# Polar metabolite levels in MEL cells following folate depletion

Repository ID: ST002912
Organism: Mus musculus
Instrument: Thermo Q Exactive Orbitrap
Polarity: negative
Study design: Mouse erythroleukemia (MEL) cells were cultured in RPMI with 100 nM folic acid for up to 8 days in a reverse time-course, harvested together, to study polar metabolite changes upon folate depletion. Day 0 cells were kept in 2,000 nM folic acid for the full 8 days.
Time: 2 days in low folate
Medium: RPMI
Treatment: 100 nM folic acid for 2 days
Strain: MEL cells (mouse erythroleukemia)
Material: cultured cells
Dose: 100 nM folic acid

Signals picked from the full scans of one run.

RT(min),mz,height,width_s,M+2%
7.20,236.880,3.6e4,12,-
7.24,347.038,6.2e5,9,-
7.24,260.078,5.7e5,9,-
7.24,192.034,5.3e5,11,-
7.24,116.036,2.6e5,11,-
7.24,171.067,2.3e5,69,-
7.24,247.047,2.3e5,11,-
7.24,187.073,2.1e5,11,-
7.24,259.130,1.8e5,9,-
7.24,214.833,1.5e5,39,-
7.24,189.041,1.4e5,11,-
7.24,344.041,1.1e5,9,-
7.24,175.062,1.1e5,14,-
7.24,187.025,1.1e5,9,-
7.24,384.062,8.8e4,16,-
7.24,126.020,8.2e4,14,-
7.24,137.036,8.0e4,18,-
7.24,202.012,7.9e4,9,-
7.24,216.831,7.8e4,23,-
7.24,127.996,7.1e4,9,-
7.24,368.031,7.1e4,11,-
7.24,367.053,6.0e4,80,-
7.24,221.801,5.5e4,16,-
7.24,227.093,5.4e4,45,-
7.24,349.043,5.2e4,9,-
7.24,127.077,4.2e4,11,-
7.24,185.083,4.2e4,14,-
7.24,203.835,3.5e4,18,-
7.28,113.036,5.1e5,11,-
7.28,136.041,4.0e5,11,-
7.28,146.966,2.1e5,11,-
7.28,172.026,1.8e5,16,-
7.28,121.082,1.3e5,11,-
7.28,275.998,1.1e5,14,-
7.28,272.027,1.1e5,16,-
7.28,176.003,8.9e4,11,-
7.28,183.987,8.8e4,11,-
7.28,271.043,8.5e4,25,-
7.28,219.015,8.3e4,11,-
7.28,140.987,6.1e4,9,-
7.28,130.051,5.7e4,62,-
7.28,185.094,5.0e4,9,-
7.28,216.016,4.0e4,9,-
7.28,169.087,3.8e4,11,-
7.32,75.009,4.7e5,11,-
7.32,187.098,1.6e5,18,-
7.32,283.079,1.1e5,37,-
7.32,191.010,1.0e5,14,-
7.32,130.932,9.3e4,14,-
7.32,331.043,9.2e4,14,-
7.32,159.030,8.7e4,11,-
7.32,142.015,5.9e4,23,-
7.32,164.978,5.4e4,9,-
7.32,245.115,4.9e4,9,-
7.32,194.869,4.3e4,14,-
7.32,166.044,4.0e4,11,-
7.36,114.937,3.0e5,39,-
7.36,125.900,2.3e5,21,-
7.36,213.002,2.0e5,62,-
7.36,116.935,1.6e5,44,-
7.36,410.565,1.5e5,14,-
7.36,290.100,1.4e5,14,-
7.36,238.095,1.3e5,11,-
7.36,240.111,1.2e5,16,-
7.36,164.058,1.2e5,18,-
7.36,212.835,1.1e5,48,-
7.36,223.799,7.1e4,32,-
7.36,118.999,6.7e4,14,-
7.36,151.027,6.1e4,9,-
7.36,155.047,5.6e4,14,-
7.36,261.007,5.4e4,9,-
7.36,167.058,5.2e4,55,-
7.36,176.029,4.1e4,11,-
7.36,128.970,3.7e4,9,-
7.36,389.018,3.6e4,18,-
7.36,340.205,3.5e4,11,-
7.36,86.025,3.2e4,16,-
7.39,294.994,6.1e5,27,-
7.39,390.038,3.3e5,30,-
7.39,390.050,2.5e5,39,-
7.39,373.023,2.5e5,18,-
7.39,114.052,2.0e5,9,-
7.39,293.998,1.6e5,25,-
7.39,281.016,1.4e5,39,-
7.39,129.015,1.3e5,14,-
7.39,217.017,1.2e5,23,-
7.39,392.049,1.1e5,76,-
7.39,127.004,7.1e4,44,-
7.39,239.141,6.7e4,115,-
7.39,113.000,6.3e4,53,-
7.39,369.009,5.9e4,16,-
7.39,131.035,4.6e4,18,-
7.39,166.997,4.6e4,14,-
7.39,191.091,4.5e4,16,-
7.39,205.833,4.0e4,16,-
7.39,325.167,3.9e4,16,-
7.39,147.067,3.9e4,9,-
7.39,211.035,3.7e4,9,-
7.39,162.013,3.2e4,9,-
7.43,194.992,2.8e5,71,-
7.43,114.060,2.1e5,14,-
7.43,142.051,1.2e5,14,-
7.43,160.950,1.2e5,71,-
7.43,115.053,1.1e5,16,-
7.43,114.097,9.0e4,11,-
7.43,387.019,8.7e4,21,-
7.43,389.054,8.0e4,30,-
7.43,119.067,7.4e4,11,-
7.43,114.089,7.3e4,11,-
7.43,134.047,6.8e4,9,-
7.43,485.205,6.6e4,25,-
7.43,151.002,6.4e4,55,-
7.43,191.108,6.3e4,9,-
7.43,325.069,5.7e4,16,-
7.43,124.041,5.3e4,34,-
7.43,188.025,4.3e4,9,-
7.43,129.068,3.8e4,14,-
7.43,170.083,3.3e4,14,-
7.47,784.157,4.9e5,18,-
7.47,366.041,9.3e4,69,-
7.47,372.028,6.5e4,9,-
7.47,393.039,5.2e4,16,-
7.47,249.150,5.2e4,30,-
7.47,146.025,5.0e4,32,-
7.47,112.041,5.0e4,23,-
7.47,279.234,4.9e4,9,-
7.47,288.073,4.6e4,11,-
7.47,199.098,4.4e4,11,-
7.47,274.021,4.2e4,11,-
7.47,335.044,4.0e4,16,-
7.47,129.059,3.8e4,25,-
7.51,101.025,5.6e5,49,-
7.51,391.573,4.6e5,18,-
7.51,126.905,1.0e5,11,-
7.51,326.189,9.0e4,64,-
7.51,114.016,8.8e4,16,-
7.51,100.041,6.7e4,53,-
7.51,376.120,6.6e4,14,-
7.51,455.099,6.4e4,14,-
7.51,215.104,5.6e4,14,-
7.51,156.067,5.5e4,34,-
7.51,228.206,5.0e4,11,-
7.51,128.980,4.2e4,14,-
7.51,144.067,4.0e4,25,-
7.51,238.129,3.9e4,14,-
7.51,225.796,3.4e4,9,-
7.55,114.060,1.9e5,18,-
7.55,256.992,9.3e4,69,-
7.55,230.079,7.0e4,14,-
7.55,371.976,6.8e4,44,-
7.55,187.109,5.6e4,14,-
7.55,113.992,5.5e4,53,-
7.55,267.234,5.1e4,21,-
7.55,221.083,4.6e4,23,-
7.55,128.971,4.6e4,53,-
7.55,112.004,4.2e4,25,-
7.55,100.988,4.1e4,11,-
7.55,109.041,4.1e4,18,-
7.55,169.088,3.3e4,21,-
7.58,125.900,2.1e5,21,-
7.58,372.972,2.0e5,64,-
7.58,336.328,1.2e5,64,-
7.58,127.898,9.8e4,80,-
7.58,137.987,7.0e4,14,-
7.58,269.213,6.2e4,14,-
7.58,322.051,4.9e4,30,-
7.58,236.106,4.9e4,9,-
7.58,147.067,4.7e4,25,-
7.62,105.936,1.6e5,69,-
7.62,303.037,7.4e4,16,-
7.62,284.268,6.4e4,48,-
7.62,152.535,5.8e4,14,-
7.62,205.036,5.5e4,16,-
7.62,94.978,5.1e4,11,-
7.62,117.056,4.1e4,16,-
7.62,140.979,4.0e4,34,-
7.66,202.049,5.6e5,16,-
7.66,105.019,4.8e5,7,-
7.66,420.146,4.3e5,25,-
7.66,212.076,3.3e5,28,-
7.66,116.960,3.2e5,30,-
7.66,189.091,3.0e5,14,-
7.66,372.095,1.0e5,14,-
7.66,302.137,7.3e4,16,-
7.66,242.042,7.0e4,11,-
7.66,163.041,6.7e4,14,-
7.66,383.124,6.4e4,9,-
7.66,185.083,5.1e4,41,-
7.66,134.047,5.1e4,25,-
7.66,423.060,4.7e4,27,-
7.66,205.160,4.6e4,32,-
7.66,376.066,4.6e4,16,-
7.66,234.043,4.1e4,9,-
7.66,80.012,4.0e4,34,-
7.66,181.064,3.9e4,11,-
7.66,293.035,3.3e4,11,-
7.70,204.088,6.1e5,16,-
7.70,186.087,3.6e5,16,-
7.70,261.062,2.2e5,23,-
7.70,385.053,1.4e5,67,-
